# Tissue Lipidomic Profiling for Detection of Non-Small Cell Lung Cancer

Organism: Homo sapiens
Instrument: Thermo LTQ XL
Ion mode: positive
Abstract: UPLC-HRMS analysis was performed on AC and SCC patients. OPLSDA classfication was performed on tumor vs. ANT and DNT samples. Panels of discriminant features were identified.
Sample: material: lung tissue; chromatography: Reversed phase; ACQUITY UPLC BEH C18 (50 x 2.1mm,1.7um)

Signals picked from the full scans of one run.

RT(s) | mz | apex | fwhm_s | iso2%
92 | 634.4423 | 5.4e6 | 11 | -
92 | 528.4041 | 5.1e6 | 10 | -
92 | 1145.7713 | 4.8e6 | 9 | -
92 | 712.4533 | 4.7e6 | 13 | -
92 | 151.0614 | 4.5e6 | 248 | -
92 | 463.3640 | 4.2e6 | 10 | -
92 | 672.4590 | 3.7e6 | 13 | -
92 | 382.4404 | 3.7e6 | 7 | -
92 | 354.3001 | 3.7e6 | 14 | -
92 | 562.3272 | 3.3e6 | 12 | -
92 | 527.4783 | 3.2e6 | 10 | -
92 | 356.2614 | 3.0e6 | 9 | -
92 | 358.3314 | 2.9e6 | 16 | -
92 | 413.3731 | 2.6e6 | 13 | -
92 | 457.4721 | 2.3e6 | 7 | -
92 | 360.2928 | 2.2e6 | 20 | -
92 | 524.6953 | 1.7e6 | 10 | -
92 | 124.9999 | 1.5e6 | 18 | -
94 | 648.4229 | 8.6e6 | 14 | -
94 | 608.3919 | 6.8e6 | 25 | -
94 | 198.1851 | 6.2e6 | 20 | -
94 | 452.3118 | 5.9e6 | 10 | -
94 | 452.3940 | 5.4e6 | 13 | -
94 | 282.3045 | 4.7e6 | 13 | -
94 | 517.3499 | 4.4e6 | 12 | -
94 | 436.3550 | 3.3e6 | 13 | -
94 | 718.4635 | 3.3e6 | 17 | -
94 | 499.4184 | 2.8e6 | 12 | -
94 | 131.0906 | 2.8e6 | 10 | -
94 | 667.4758 | 2.6e6 | 13 | -
94 | 648.4588 | 2.5e6 | 9 | -
94 | 842.5166 | 2.5e6 | 23 | -
94 | 149.1324 | 2.1e6 | 36 | -
94 | 177.1636 | 1.8e6 | 13 | -
94 | 299.2772 | 1.7e6 | 25 | -
94 | 443.3552 | 1.7e6 | 12 | -
94 | 130.0498 | 1.6e6 | 11 | -
94 | 784.5101 | 1.4e6 | 28 | -
96 | 1005.6863 | 9.7e6 | 9 | -
96 | 282.1500 | 8.9e6 | 13 | -
